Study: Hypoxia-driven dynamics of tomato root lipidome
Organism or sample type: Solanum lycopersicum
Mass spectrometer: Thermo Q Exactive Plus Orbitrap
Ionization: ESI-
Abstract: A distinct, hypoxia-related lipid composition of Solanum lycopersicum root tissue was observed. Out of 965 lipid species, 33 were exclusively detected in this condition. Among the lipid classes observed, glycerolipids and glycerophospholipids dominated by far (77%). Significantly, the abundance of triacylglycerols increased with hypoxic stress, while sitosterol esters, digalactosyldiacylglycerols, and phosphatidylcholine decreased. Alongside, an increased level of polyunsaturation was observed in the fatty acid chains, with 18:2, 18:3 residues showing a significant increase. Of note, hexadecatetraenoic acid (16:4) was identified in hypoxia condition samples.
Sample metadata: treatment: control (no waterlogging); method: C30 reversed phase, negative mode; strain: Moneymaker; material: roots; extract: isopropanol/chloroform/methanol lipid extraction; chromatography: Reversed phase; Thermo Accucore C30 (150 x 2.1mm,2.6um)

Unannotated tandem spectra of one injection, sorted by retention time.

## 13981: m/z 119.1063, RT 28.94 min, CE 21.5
moz: [54.951,61.987,71.027,71.031,100.924,101.923]
rel_int: [0.32,0.63,0.68,1.00,0.58,0.40]

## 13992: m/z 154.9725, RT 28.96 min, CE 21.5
moz: [58.990,60.986,68.994,112.984]
rel_int: [0.12,0.26,0.17,1.00]

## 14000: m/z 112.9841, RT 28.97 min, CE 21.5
moz: [68.994,112.984]
rel_int: [1.00,0.11]

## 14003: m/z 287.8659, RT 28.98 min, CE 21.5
moz: [69.904,69.909,161.888,255.876,287.866]
rel_int: [0.04,0.11,0.08,1.00,0.04]

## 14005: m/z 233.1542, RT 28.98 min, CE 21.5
moz: [83.049,95.927,112.984,138.999,159.892,188.942,200.940,201.879,201.940,233.154]
rel_int: [0.03,0.02,0.07,0.19,0.01,0.05,0.05,0.02,0.05,1.00]

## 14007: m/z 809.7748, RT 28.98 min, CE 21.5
moz: [89.978,136.871,202.169,283.044,399.231,473.480,765.792,793.618,809.775]
rel_int: [0.05,0.01,0.01,0.01,0.01,0.01,0.03,0.01,1.00]

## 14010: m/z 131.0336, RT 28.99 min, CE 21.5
moz: [81.936,85.064,87.044,99.924,106.930,113.104,113.925,121.063,131.033]
rel_int: [0.20,0.25,1.00,0.49,0.18,0.20,0.61,0.17,0.53]

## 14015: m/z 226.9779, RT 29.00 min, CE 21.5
moz: [68.994,112.984]
rel_int: [0.07,1.00]

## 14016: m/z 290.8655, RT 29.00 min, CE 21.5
moz: [164.888,258.875,290.865]
rel_int: [0.09,1.00,0.03]

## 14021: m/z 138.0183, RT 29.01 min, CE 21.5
moz: [96.959,108.020,138.018]
rel_int: [0.03,0.10,1.00]

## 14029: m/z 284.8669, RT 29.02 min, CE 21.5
moz: [112.984,158.890,252.877]
rel_int: [0.15,0.10,1.00]

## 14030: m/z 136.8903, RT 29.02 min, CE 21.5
moz: [70.923,80.025,93.033,93.044,136.890]
rel_int: [0.16,0.02,0.13,0.04,1.00]

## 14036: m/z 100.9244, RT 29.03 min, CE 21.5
moz: [54.949,57.033,100.924]
rel_int: [0.04,0.06,1.00]

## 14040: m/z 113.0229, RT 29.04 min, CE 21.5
moz: [68.994]
rel_int: [1.00]

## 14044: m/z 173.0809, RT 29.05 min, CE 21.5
moz: [59.012,61.987,71.002,78.953,111.080,112.984,124.832,129.878,135.110,164.986,173.081]
rel_int: [0.07,0.10,0.21,0.08,0.52,0.12,0.05,0.10,0.06,0.05,1.00]

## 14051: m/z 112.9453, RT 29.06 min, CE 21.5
moz: [68.994]
rel_int: [1.00]

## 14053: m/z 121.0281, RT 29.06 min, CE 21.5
moz: [70.849,70.854,87.415,121.028]
rel_int: [0.13,0.04,0.03,1.00]

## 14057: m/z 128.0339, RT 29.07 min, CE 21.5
moz: [70.791,70.795,73.041,117.530,119.008,128.034]
rel_int: [0.51,1.00,0.28,0.26,0.28,0.97]

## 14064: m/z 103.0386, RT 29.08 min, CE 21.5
moz: [51.035,57.033,59.049,61.987,103.038]
rel_int: [0.06,1.00,0.24,0.12,0.14]

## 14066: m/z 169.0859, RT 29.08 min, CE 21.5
moz: [116.015,122.841,125.096,140.874,169.086]
rel_int: [0.05,0.06,1.00,0.05,0.37]

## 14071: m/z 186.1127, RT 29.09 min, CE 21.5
moz: [100.945,115.919,125.096,142.897,154.051,158.892,186.112]
rel_int: [0.10,0.13,0.78,0.26,0.09,0.35,1.00]

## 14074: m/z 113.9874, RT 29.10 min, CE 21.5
moz: [59.049,68.994,69.998,113.987]
rel_int: [0.05,1.00,0.91,0.21]

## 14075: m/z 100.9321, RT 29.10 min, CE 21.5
moz: [75.954,100.932]
rel_int: [0.03,1.00]

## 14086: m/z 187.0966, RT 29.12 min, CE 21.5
moz: [62.039,99.924,100.932,125.096,142.897,143.898,158.892,159.893,187.097]
rel_int: [0.03,0.04,0.03,0.46,0.12,0.15,0.20,0.30,1.00]

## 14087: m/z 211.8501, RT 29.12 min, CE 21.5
moz: [70.944,118.923,179.858,180.858,211.849]
rel_int: [0.09,0.24,1.00,0.49,0.17]

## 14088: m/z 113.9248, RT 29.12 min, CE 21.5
moz: [54.917,59.049,68.994,69.998,113.925]
rel_int: [0.03,0.05,1.00,0.88,0.32]

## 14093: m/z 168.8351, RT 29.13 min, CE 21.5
moz: [71.048,75.979,83.064,93.011,110.136,125.059,125.096,136.997,168.835]
rel_int: [0.07,0.05,0.05,0.05,0.06,0.10,0.97,0.06,1.00]

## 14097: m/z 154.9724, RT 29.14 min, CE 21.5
moz: [58.990,60.986,68.994,71.047,112.984]
rel_int: [0.11,0.23,0.17,0.05,1.00]

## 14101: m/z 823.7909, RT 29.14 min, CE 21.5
moz: [69.589,91.535,779.798,823.791]
rel_int: [0.07,0.06,0.04,1.00]

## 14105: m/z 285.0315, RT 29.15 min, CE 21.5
moz: [112.984,158.889,252.877]
rel_int: [0.19,0.11,1.00]

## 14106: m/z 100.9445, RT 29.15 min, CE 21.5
moz: [82.906,100.945]
rel_int: [0.03,1.00]

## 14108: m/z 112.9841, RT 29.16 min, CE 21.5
moz: [68.994,112.984]
rel_int: [1.00,0.10]

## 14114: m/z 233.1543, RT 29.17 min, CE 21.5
moz: [84.902,110.850,112.984,138.999,161.168,188.942,200.939,201.879,201.940,233.154]
rel_int: [0.01,0.01,0.10,0.25,0.02,0.04,0.05,0.02,0.06,1.00]

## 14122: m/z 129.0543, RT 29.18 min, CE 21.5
moz: [61.987,85.028,94.025,101.023,129.055]
rel_int: [0.45,1.00,0.30,0.35,0.52]

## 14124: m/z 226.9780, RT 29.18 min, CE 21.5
moz: [68.994,112.984]
rel_int: [0.07,1.00]

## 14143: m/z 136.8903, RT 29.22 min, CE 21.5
moz: [93.033,93.044,106.016,113.002,136.890]
rel_int: [0.09,0.04,0.02,0.02,1.00]

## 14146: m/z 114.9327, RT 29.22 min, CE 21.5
moz: [68.994,97.930,99.924,114.933]
rel_int: [0.65,0.11,0.32,1.00]

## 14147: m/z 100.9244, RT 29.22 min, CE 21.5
moz: [70.966,70.970,100.924]
rel_int: [0.09,0.15,1.00]

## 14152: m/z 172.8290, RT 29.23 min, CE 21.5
moz: [53.006,59.012,111.080,112.984,113.872,172.830]
rel_int: [0.04,0.10,0.57,0.14,0.04,1.00]

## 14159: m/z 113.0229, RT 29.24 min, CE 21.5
moz: [68.994]
rel_int: [1.00]

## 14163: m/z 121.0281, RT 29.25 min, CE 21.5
moz: [68.708,70.858,70.862,72.260,72.504,72.650,74.660,75.929,94.028,121.028]
rel_int: [0.02,0.07,0.11,0.03,0.03,0.02,0.02,0.03,0.02,1.00]

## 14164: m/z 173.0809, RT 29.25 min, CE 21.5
moz: [61.987,70.891,70.895,76.957,78.953,111.080,112.984,128.879,129.877,160.155,173.081]
rel_int: [0.06,0.19,0.10,0.07,0.08,0.57,0.08,0.07,0.15,0.07,1.00]

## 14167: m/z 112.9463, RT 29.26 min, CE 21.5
moz: [68.994]
rel_int: [1.00]

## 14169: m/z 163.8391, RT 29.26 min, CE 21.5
moz: [50.079,163.839]
rel_int: [0.05,1.00]

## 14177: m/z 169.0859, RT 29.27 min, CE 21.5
moz: [71.048,97.064,125.096,134.864,135.923,169.085]
rel_int: [0.08,0.06,1.00,0.09,0.05,0.36]

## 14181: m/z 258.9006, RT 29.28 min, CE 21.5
moz: [71.029,99.924,164.888,200.858,241.756]
rel_int: [0.15,0.04,0.56,1.00,0.03]

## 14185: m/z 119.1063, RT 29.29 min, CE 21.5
moz: [61.987,75.089,92.963,100.924,101.923]
rel_int: [0.84,0.37,0.40,1.00,0.46]

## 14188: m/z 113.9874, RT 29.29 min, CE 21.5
moz: [59.048,68.994,69.998,97.930,113.987]
rel_int: [0.04,1.00,0.93,0.05,0.20]

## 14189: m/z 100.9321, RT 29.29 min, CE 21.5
moz: [99.924,100.924,100.932,100.945,100.965]
rel_int: [0.30,0.48,1.00,0.61,0.02]

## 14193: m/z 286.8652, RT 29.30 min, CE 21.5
moz: [112.984,160.887,254.875,286.865]
rel_int: [0.05,0.13,1.00,0.03]

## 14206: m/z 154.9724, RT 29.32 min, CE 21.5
moz: [58.990,60.986,68.994,70.941,112.984,154.972]
rel_int: [0.10,0.26,0.15,0.05,1.00,0.03]

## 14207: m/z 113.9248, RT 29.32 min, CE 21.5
moz: [59.049,68.994,69.998,71.015,97.930,113.925]
rel_int: [0.03,1.00,0.92,0.13,0.04,0.25]

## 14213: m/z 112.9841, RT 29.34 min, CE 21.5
moz: [68.994,112.984]
rel_int: [1.00,0.11]

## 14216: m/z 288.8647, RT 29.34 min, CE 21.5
moz: [162.887,256.875,288.865]
rel_int: [0.10,1.00,0.04]

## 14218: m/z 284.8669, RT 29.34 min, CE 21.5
moz: [112.984,158.889,252.877,284.867]
rel_int: [0.14,0.11,1.00,0.03]

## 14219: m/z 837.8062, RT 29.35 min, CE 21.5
moz: [93.086,93.092,158.805,329.014,793.806,837.806]
rel_int: [0.01,0.06,0.01,0.01,0.03,1.00]

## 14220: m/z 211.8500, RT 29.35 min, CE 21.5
moz: [118.923,179.858,180.858,211.848]
rel_int: [0.15,1.00,0.48,0.14]

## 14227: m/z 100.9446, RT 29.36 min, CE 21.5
moz: [52.016,100.945]
rel_int: [0.03,1.00]

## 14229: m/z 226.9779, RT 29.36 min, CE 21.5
moz: [68.994,112.984]
rel_int: [0.08,1.00]

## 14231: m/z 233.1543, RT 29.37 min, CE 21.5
moz: [52.968,79.906,112.984,138.999,159.892,188.941,200.940,201.879,201.940,233.154]
rel_int: [0.02,0.01,0.08,0.19,0.03,0.04,0.06,0.03,0.06,1.00]

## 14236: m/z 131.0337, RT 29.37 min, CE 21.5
moz: [82.096,85.064,87.044,99.924,110.059,113.925,131.034]
rel_int: [0.25,0.51,0.64,0.54,0.21,1.00,0.51]

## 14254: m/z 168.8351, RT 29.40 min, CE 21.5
moz: [70.023,71.049,111.151,123.080,125.096,143.823,164.822,168.835]
rel_int: [0.06,0.09,0.05,0.09,1.00,0.06,0.05,0.88]

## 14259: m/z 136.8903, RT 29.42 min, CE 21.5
moz: [93.033,93.044,136.890]
rel_int: [0.11,0.05,1.00]
